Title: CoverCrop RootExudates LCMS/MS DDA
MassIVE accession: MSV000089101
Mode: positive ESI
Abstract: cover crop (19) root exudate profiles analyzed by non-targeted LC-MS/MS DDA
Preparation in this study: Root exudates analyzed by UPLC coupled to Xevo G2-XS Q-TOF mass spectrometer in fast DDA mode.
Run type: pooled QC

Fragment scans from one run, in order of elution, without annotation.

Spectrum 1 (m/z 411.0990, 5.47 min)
100.1171 (12.6%) / 112.1119 (18.3%) / 157.0478 (24.5%) / 197.0422 (42.8%) / 215.0912 (26.9%) / 237.0745 (100.0%) / 238.0865 (8.4%) / 370.1706 (9.7%) / 393.1861 (9.0%) / 394.2723 (9.8%)

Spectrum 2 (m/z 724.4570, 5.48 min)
89.0604 (11.0%) / 113.1018 (8.9%) / 133.0864 (36.6%) / 175.0986 (5.4%) / 177.1120 (18.5%) / 221.1387 (9.2%) / 707.4438 (100.0%) / 708.4341 (8.7%) / 708.4515 (22.9%) / 724.4537 (5.2%)

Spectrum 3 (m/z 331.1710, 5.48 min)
100.1105 (6.0%) / 107.0906 (6.0%) / 114.0907 (12.1%) / 114.0970 (8.7%) / 122.0244 (32.7%) / 150.0200 (29.9%) / 167.0475 (100.0%) / 236.2498 (7.2%) / 249.1241 (9.7%) / 250.0868 (12.3%)

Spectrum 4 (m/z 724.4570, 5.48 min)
89.0620 (14.7%) / 131.0705 (5.0%) / 133.0866 (51.4%) / 177.1114 (19.3%) / 221.1347 (7.2%) / 221.1429 (4.1%) / 298.1040 (3.9%) / 327.1995 (4.9%) / 707.4432 (100.0%) / 708.4520 (34.9%)

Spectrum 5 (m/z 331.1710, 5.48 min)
114.0908 (19.8%) / 122.0218 (25.2%) / 150.0198 (59.6%) / 150.0262 (29.6%) / 167.0455 (100.0%) / 231.1628 (15.1%) / 249.1315 (29.2%) / 250.0884 (26.8%) / 250.1270 (17.1%) / 331.1750 (15.6%)

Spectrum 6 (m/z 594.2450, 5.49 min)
134.0954 (68.1%) / 229.0620 (94.2%) / 265.1099 (79.5%) / 403.1083 (100.0%) / 423.1496 (95.2%) / 427.6906 (51.8%) / 465.3236 (88.4%) / 479.1475 (52.6%) / 521.8856 (50.4%) / 554.3035 (56.1%)

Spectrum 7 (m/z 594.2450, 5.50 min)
207.0730 (31.8%) / 381.1290 (27.7%) / 403.1004 (76.6%) / 421.1070 (38.1%) / 479.1577 (49.1%) / 509.2354 (26.6%) / 525.3011 (25.5%) / 543.2446 (35.9%) / 577.2791 (27.4%) / 594.2363 (100.0%)

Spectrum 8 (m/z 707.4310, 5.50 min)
77.0420 (28.0%) / 133.0886 (100.0%) / 177.1139 (52.2%) / 267.1878 (37.8%) / 273.1831 (27.6%) / 283.1801 (27.6%) / 331.7515 (27.6%) / 370.1573 (32.7%) / 685.3517 (39.0%) / 707.4316 (67.0%)

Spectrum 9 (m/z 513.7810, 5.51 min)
89.0603 (100.0%) / 122.0666 (11.7%) / 133.0854 (90.4%) / 133.0922 (31.8%) / 144.0757 (94.6%) / 144.0839 (43.4%) / 166.0909 (50.4%) / 177.1108 (58.6%) / 188.1008 (18.7%) / 496.2544 (10.1%)

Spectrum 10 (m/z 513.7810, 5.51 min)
89.0602 (75.9%) / 133.0869 (100.0%) / 144.0768 (99.2%) / 166.0892 (31.2%) / 166.1041 (11.5%) / 177.1121 (52.2%) / 188.1019 (10.6%) / 207.0686 (10.2%) / 221.1383 (18.2%) / 265.1658 (10.7%)

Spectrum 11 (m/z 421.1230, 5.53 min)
133.0278 (11.8%) / 149.0237 (100.0%) / 189.0531 (52.9%) / 189.0668 (23.5%) / 207.0666 (61.7%) / 215.1023 (11.0%) / 247.0945 (47.9%) / 265.1134 (12.5%) / 277.0722 (95.1%) / 335.1168 (21.2%)

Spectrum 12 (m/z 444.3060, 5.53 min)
121.0270 (5.3%) / 149.0233 (14.8%) / 207.0652 (34.5%) / 210.1492 (6.4%) / 275.1188 (7.7%) / 305.1842 (5.8%) / 426.3359 (100.0%) / 427.3405 (16.1%) / 427.3644 (5.4%) / 444.3063 (15.3%)

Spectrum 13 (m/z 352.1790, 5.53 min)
81.0711 (15.4%) / 106.0803 (10.4%) / 252.1371 (25.7%) / 252.1449 (14.9%) / 268.1069 (12.1%) / 270.1531 (100.0%) / 271.1508 (15.6%) / 271.1627 (10.7%) / 294.1373 (13.6%) / 302.0792 (10.3%)

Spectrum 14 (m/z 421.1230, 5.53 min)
133.0330 (13.5%) / 149.0245 (95.8%) / 150.0355 (13.3%) / 189.0544 (100.0%) / 190.0615 (18.5%) / 207.0683 (74.9%) / 247.0931 (41.1%) / 247.1057 (14.9%) / 277.0692 (51.3%) / 277.0868 (12.9%)

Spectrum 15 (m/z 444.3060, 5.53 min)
149.0240 (23.1%) / 207.0657 (40.2%) / 208.0736 (5.4%) / 220.1344 (5.6%) / 354.9075 (4.2%) / 387.1978 (5.1%) / 408.3318 (5.6%) / 426.3380 (100.0%) / 427.3445 (17.7%) / 444.3044 (4.1%)

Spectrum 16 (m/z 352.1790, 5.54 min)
108.0864 (10.7%) / 149.0294 (17.2%) / 215.1558 (11.4%) / 224.1232 (11.4%) / 247.0829 (16.9%) / 252.1395 (39.1%) / 265.1748 (11.4%) / 270.1505 (100.0%) / 271.1483 (14.6%) / 295.2826 (12.2%)

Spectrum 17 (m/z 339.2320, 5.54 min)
95.0598 (12.6%) / 95.0649 (3.9%) / 151.1227 (3.2%) / 151.1314 (2.7%) / 303.2440 (59.2%) / 304.2439 (10.2%) / 321.2541 (100.0%) / 322.2596 (21.8%)

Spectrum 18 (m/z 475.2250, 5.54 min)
112.1137 (98.8%) / 149.0247 (42.4%) / 157.0502 (39.4%) / 207.0672 (46.1%) / 265.1116 (100.0%) / 266.1136 (51.9%) / 315.7154 (20.3%) / 458.3215 (39.4%) / 458.3513 (43.1%) / 458.3775 (47.8%)

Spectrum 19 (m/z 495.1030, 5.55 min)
146.1036 (100.0%) / 153.0638 (61.6%) / 196.1781 (69.7%) / 207.0747 (73.2%) / 259.2282 (61.6%) / 290.1883 (62.8%) / 314.1232 (96.5%) / 362.1557 (62.8%) / 380.6981 (67.4%) / 414.1747 (83.7%)

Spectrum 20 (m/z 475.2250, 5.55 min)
112.1132 (100.0%) / 149.0254 (29.5%) / 158.0578 (23.2%) / 207.0650 (27.8%) / 247.0583 (30.3%) / 265.1093 (43.0%) / 266.1097 (29.8%) / 335.1165 (21.3%) / 458.2465 (29.1%) / 458.3621 (33.4%)

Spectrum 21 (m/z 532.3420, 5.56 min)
142.1250 (100.0%) / 147.1098 (41.3%) / 163.1155 (44.2%) / 207.0678 (58.6%) / 227.1766 (55.1%) / 227.1908 (44.1%) / 229.2026 (57.2%) / 255.1577 (60.6%) / 286.2184 (87.5%) / 489.2902 (48.9%)

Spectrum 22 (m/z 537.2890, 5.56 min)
149.0272 (5.3%) / 196.1346 (4.3%) / 207.0659 (17.3%) / 221.1255 (5.1%) / 226.1824 (4.6%) / 265.1089 (100.0%) / 391.1939 (4.6%) / 417.1204 (4.2%) / 437.0334 (7.0%) / 537.2859 (19.3%)

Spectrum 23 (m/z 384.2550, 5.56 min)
112.1140 (22.8%) / 114.0941 (100.0%) / 137.1004 (19.9%) / 159.0603 (18.3%) / 180.1359 (17.1%) / 226.2001 (18.8%) / 303.1703 (22.6%) / 307.1516 (30.3%) / 323.2465 (22.8%) / 379.3018 (41.6%)

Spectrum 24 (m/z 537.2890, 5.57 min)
112.1190 (6.3%) / 207.0703 (17.3%) / 223.2190 (4.5%) / 265.1091 (100.0%) / 265.1243 (21.3%) / 277.1510 (4.5%) / 409.2334 (4.6%) / 421.1108 (4.8%) / 448.2356 (8.5%) / 519.3383 (4.8%)

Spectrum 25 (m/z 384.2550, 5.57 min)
82.0672 (23.4%) / 112.0768 (20.2%) / 114.0898 (100.0%) / 114.0977 (38.5%) / 148.1261 (29.7%) / 196.1700 (25.4%) / 240.2112 (24.9%) / 302.1581 (20.5%) / 303.1108 (30.6%) / 382.3463 (19.4%)

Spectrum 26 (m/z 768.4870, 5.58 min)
89.0648 (6.5%) / 113.0999 (6.7%) / 133.0810 (10.9%) / 133.0875 (37.8%) / 175.0985 (7.6%) / 177.1154 (23.5%) / 239.1502 (7.3%) / 751.4681 (100.0%) / 752.4736 (51.4%) / 768.4965 (8.7%)

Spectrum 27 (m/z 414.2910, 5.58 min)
112.1115 (100.0%) / 112.1181 (51.9%) / 113.1151 (9.3%) / 159.0862 (8.0%) / 220.0634 (5.2%) / 332.1358 (5.5%) / 373.1992 (11.6%) / 378.2735 (5.7%) / 397.2844 (4.8%) / 414.2880 (9.8%)

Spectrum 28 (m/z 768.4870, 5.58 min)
89.0625 (7.7%) / 133.0862 (23.0%) / 133.0923 (10.6%) / 177.1112 (12.5%) / 221.1332 (7.1%) / 371.2267 (5.5%) / 751.4719 (100.0%) / 752.4718 (49.2%) / 753.4788 (4.9%) / 768.4890 (5.0%)

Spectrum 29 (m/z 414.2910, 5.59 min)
112.1131 (100.0%) / 113.1163 (5.4%) / 139.0824 (4.2%) / 145.1115 (6.1%) / 149.0229 (4.8%) / 285.1880 (8.9%) / 373.6724 (4.3%) / 396.2599 (7.1%) / 398.2349 (4.3%) / 400.2939 (4.5%)

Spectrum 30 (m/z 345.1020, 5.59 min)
136.0429 (30.4%) / 136.0913 (33.1%) / 161.1411 (49.6%) / 181.0607 (68.7%) / 213.1178 (68.3%) / 227.1210 (81.5%) / 245.1347 (100.0%) / 263.1331 (95.9%) / 263.1507 (35.6%) / 264.1615 (42.6%)

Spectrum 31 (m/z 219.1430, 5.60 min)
91.0572 (41.2%) / 105.0699 (64.8%) / 119.0860 (22.8%) / 121.0994 (37.8%) / 161.0945 (22.6%) / 161.1327 (38.2%) / 173.0963 (26.0%) / 203.1441 (100.0%) / 203.1553 (25.3%) / 204.1528 (32.3%)

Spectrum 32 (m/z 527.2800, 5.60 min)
89.0598 (52.5%) / 133.0849 (52.5%) / 144.0776 (100.0%) / 166.0826 (36.2%) / 177.1094 (48.1%) / 207.0668 (67.8%) / 211.0693 (37.9%) / 228.1054 (39.9%) / 332.1174 (29.1%) / 510.2159 (28.8%)

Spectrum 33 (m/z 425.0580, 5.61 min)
112.1138 (9.1%) / 149.0199 (15.6%) / 149.0283 (24.6%) / 193.0520 (79.8%) / 233.0431 (18.4%) / 237.0776 (39.6%) / 238.0753 (10.5%) / 277.0721 (100.0%) / 278.0670 (9.9%) / 278.0796 (6.8%)

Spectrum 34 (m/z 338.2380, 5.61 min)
119.0851 (20.0%) / 133.1042 (12.7%) / 143.1259 (12.5%) / 169.0684 (18.2%) / 196.1340 (27.8%) / 256.1297 (14.2%) / 256.1434 (16.8%) / 303.2467 (28.2%) / 320.2585 (48.1%) / 321.2561 (100.0%)

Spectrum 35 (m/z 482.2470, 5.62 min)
265.2279 (37.1%) / 266.2085 (68.6%) / 266.2240 (31.3%) / 283.2391 (100.0%) / 283.2506 (29.2%) / 284.2209 (25.2%) / 284.2339 (27.3%) / 448.3497 (28.0%) / 464.2627 (36.1%) / 466.3629 (55.6%)

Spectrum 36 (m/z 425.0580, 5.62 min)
137.1057 (11.7%) / 149.0251 (26.6%) / 193.0493 (91.2%) / 194.0538 (14.9%) / 233.0439 (21.9%) / 237.0757 (78.8%) / 237.0884 (16.7%) / 238.0825 (11.3%) / 277.0681 (100.0%) / 278.0812 (11.8%)

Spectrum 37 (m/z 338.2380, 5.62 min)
95.0608 (4.9%) / 149.0231 (6.6%) / 201.1631 (5.1%) / 223.1508 (5.5%) / 256.1356 (9.1%) / 259.1599 (5.9%) / 303.2454 (62.3%) / 320.2402 (5.7%) / 320.2543 (7.4%) / 321.2549 (100.0%)

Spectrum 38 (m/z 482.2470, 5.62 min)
100.1148 (35.1%) / 265.2324 (42.6%) / 266.1096 (54.2%) / 266.1200 (63.9%) / 266.2130 (62.8%) / 283.2395 (100.0%) / 284.2232 (41.0%) / 300.2695 (52.2%) / 464.2685 (50.5%) / 466.3683 (73.6%)

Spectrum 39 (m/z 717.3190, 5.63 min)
309.1647 (70.6%) / 369.2281 (92.4%) / 431.2057 (60.8%) / 449.3036 (51.1%) / 570.3262 (100.0%) / 618.3782 (64.1%) / 671.3354 (71.7%) / 704.1307 (73.9%)

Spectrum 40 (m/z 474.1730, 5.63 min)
149.0218 (5.3%) / 149.0298 (3.9%) / 157.0520 (2.4%) / 207.0671 (30.9%) / 208.0711 (2.7%) / 247.0976 (2.4%) / 265.1071 (100.0%) / 266.1098 (9.7%) / 439.1606 (6.1%)

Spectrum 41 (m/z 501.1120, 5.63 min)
207.0655 (54.1%) / 265.1106 (75.5%) / 269.0354 (34.9%) / 269.0469 (100.0%) / 327.0810 (31.3%) / 425.0751 (42.2%) / 425.0881 (97.3%) / 426.0791 (33.3%) / 483.2965 (30.4%) / 484.3081 (28.5%)

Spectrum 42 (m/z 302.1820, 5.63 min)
119.0885 (40.8%) / 123.0808 (26.8%) / 147.1187 (33.3%) / 164.1463 (26.5%) / 169.0857 (26.1%) / 174.1309 (28.2%) / 175.1210 (62.5%) / 220.1295 (33.4%) / 274.2212 (100.0%) / 275.2256 (44.3%)

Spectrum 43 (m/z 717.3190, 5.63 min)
207.0579 (80.4%) / 209.1468 (49.5%) / 269.1613 (47.6%) / 358.1136 (67.6%) / 434.2586 (56.2%) / 468.6942 (100.0%) / 528.8755 (63.8%) / 569.3071 (80.0%) / 638.7724 (65.7%) / 677.3810 (61.9%)

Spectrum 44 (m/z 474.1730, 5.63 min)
149.0236 (9.4%) / 157.0512 (6.2%) / 189.0537 (5.7%) / 207.0659 (28.9%) / 247.0972 (2.9%) / 265.1073 (100.0%) / 266.1094 (9.4%) / 266.1276 (2.5%) / 439.1555 (5.7%) / 439.1700 (3.2%)

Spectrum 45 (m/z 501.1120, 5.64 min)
207.0737 (43.0%) / 219.0350 (65.0%) / 237.0330 (46.1%) / 265.1174 (48.7%) / 269.0383 (100.0%) / 403.1673 (43.1%) / 425.0758 (79.0%) / 425.0947 (96.3%) / 443.1082 (55.3%) / 480.9280 (42.7%)

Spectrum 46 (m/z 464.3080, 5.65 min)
112.1170 (21.8%) / 114.0910 (100.0%) / 114.0994 (27.1%) / 155.1263 (21.2%) / 209.1622 (21.8%) / 210.1465 (35.2%) / 228.1619 (35.6%) / 326.2831 (33.2%) / 387.8040 (22.0%) / 446.3550 (22.0%)

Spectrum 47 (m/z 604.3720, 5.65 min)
87.0502 (16.5%) / 89.0614 (20.4%) / 129.0924 (55.5%) / 133.0853 (100.0%) / 173.1164 (12.4%) / 177.1167 (28.8%) / 184.0740 (24.0%) / 567.0985 (11.3%) / 587.3791 (13.3%) / 604.3770 (17.2%)

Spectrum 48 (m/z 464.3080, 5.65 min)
100.1104 (22.1%) / 114.0922 (100.0%) / 196.1742 (22.0%) / 207.1423 (16.7%) / 212.1757 (19.1%) / 253.1684 (16.9%) / 277.2227 (17.0%) / 339.1766 (28.1%) / 440.3687 (21.6%) / 447.3582 (28.1%)

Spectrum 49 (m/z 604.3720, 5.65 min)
89.0595 (88.4%) / 129.0906 (59.2%) / 133.0838 (100.0%) / 133.0929 (51.8%) / 173.1167 (36.8%) / 177.1111 (48.2%) / 265.1125 (37.5%) / 452.9226 (48.9%) / 586.2921 (44.9%) / 604.3690 (71.9%)

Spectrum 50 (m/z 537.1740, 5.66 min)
89.0593 (30.9%) / 102.0667 (32.6%) / 133.0839 (62.2%) / 207.0746 (25.3%) / 265.1057 (100.0%) / 273.0915 (27.3%) / 333.2570 (19.4%) / 421.1263 (20.1%) / 479.1467 (28.4%) / 479.1711 (20.0%)

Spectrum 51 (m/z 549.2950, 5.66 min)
89.0610 (40.8%) / 133.0866 (100.0%) / 144.0743 (22.6%) / 144.0814 (39.8%) / 166.0901 (37.9%) / 184.0787 (23.9%) / 207.0745 (32.5%) / 251.0973 (37.0%) / 466.8995 (29.0%) / 549.2890 (81.0%)

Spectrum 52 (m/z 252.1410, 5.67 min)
133.0625 (58.3%) / 194.0968 (77.5%) / 195.1028 (35.8%) / 195.1168 (46.3%) / 196.1176 (33.0%) / 209.1197 (52.0%) / 223.1459 (38.2%) / 224.1432 (44.2%) / 236.1495 (100.0%) / 237.1623 (35.8%)

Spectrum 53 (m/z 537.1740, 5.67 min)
89.0613 (57.3%) / 102.0685 (46.0%) / 124.0839 (52.4%) / 133.0850 (77.5%) / 133.0949 (42.5%) / 149.0285 (39.5%) / 265.1036 (100.0%) / 265.1161 (79.5%) / 273.0955 (57.0%) / 479.1521 (46.5%)

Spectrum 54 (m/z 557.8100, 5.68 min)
89.0607 (61.9%) / 133.0857 (79.5%) / 144.0757 (100.0%) / 166.0887 (60.9%) / 177.1151 (39.8%) / 188.0993 (11.3%) / 210.1256 (10.1%) / 221.1443 (11.3%) / 309.1937 (8.0%) / 466.0230 (12.0%)

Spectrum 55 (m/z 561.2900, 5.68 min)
208.0716 (86.4%) / 209.1460 (44.9%) / 229.0525 (51.7%) / 420.2918 (40.8%) / 451.2614 (42.2%) / 471.2242 (40.1%) / 526.3546 (39.5%) / 543.2242 (48.3%) / 544.3389 (100.0%) / 552.8702 (43.5%)

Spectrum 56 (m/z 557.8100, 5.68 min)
89.0606 (45.7%) / 133.0853 (100.0%) / 144.0741 (90.5%) / 144.0834 (22.1%) / 166.0892 (49.7%) / 177.1112 (23.9%) / 188.1029 (28.1%) / 210.1154 (28.9%) / 221.1478 (21.9%) / 557.8032 (43.0%)

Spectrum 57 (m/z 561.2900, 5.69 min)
112.1152 (68.3%) / 124.0842 (60.4%) / 133.0838 (60.4%) / 175.0679 (100.0%) / 232.0802 (60.4%) / 319.7126 (58.4%) / 385.2028 (65.3%) / 388.2842 (60.4%) / 390.1850 (71.3%) / 400.1529 (86.7%)

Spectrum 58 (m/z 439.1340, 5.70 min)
121.0294 (3.0%) / 149.0232 (100.0%) / 150.0294 (3.7%) / 157.0502 (11.3%) / 189.0548 (26.6%) / 207.0653 (75.0%) / 208.0701 (7.2%) / 247.0976 (10.6%) / 265.1082 (9.8%) / 277.0725 (3.8%)

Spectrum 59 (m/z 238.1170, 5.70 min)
98.0247 (22.3%) / 111.0504 (36.1%) / 147.0862 (23.8%) / 150.0272 (58.6%) / 150.0349 (29.7%) / 195.1047 (100.0%) / 208.1106 (32.6%) / 208.1220 (29.3%) / 209.1205 (51.4%) / 223.1341 (77.8%)

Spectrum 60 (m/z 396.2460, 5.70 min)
72.0840 (37.1%) / 112.1123 (63.1%) / 112.1194 (90.6%) / 120.0683 (48.4%) / 161.0973 (40.4%) / 362.2648 (49.2%) / 362.2816 (32.1%) / 368.2036 (53.1%) / 378.2766 (65.8%) / 379.2954 (100.0%)
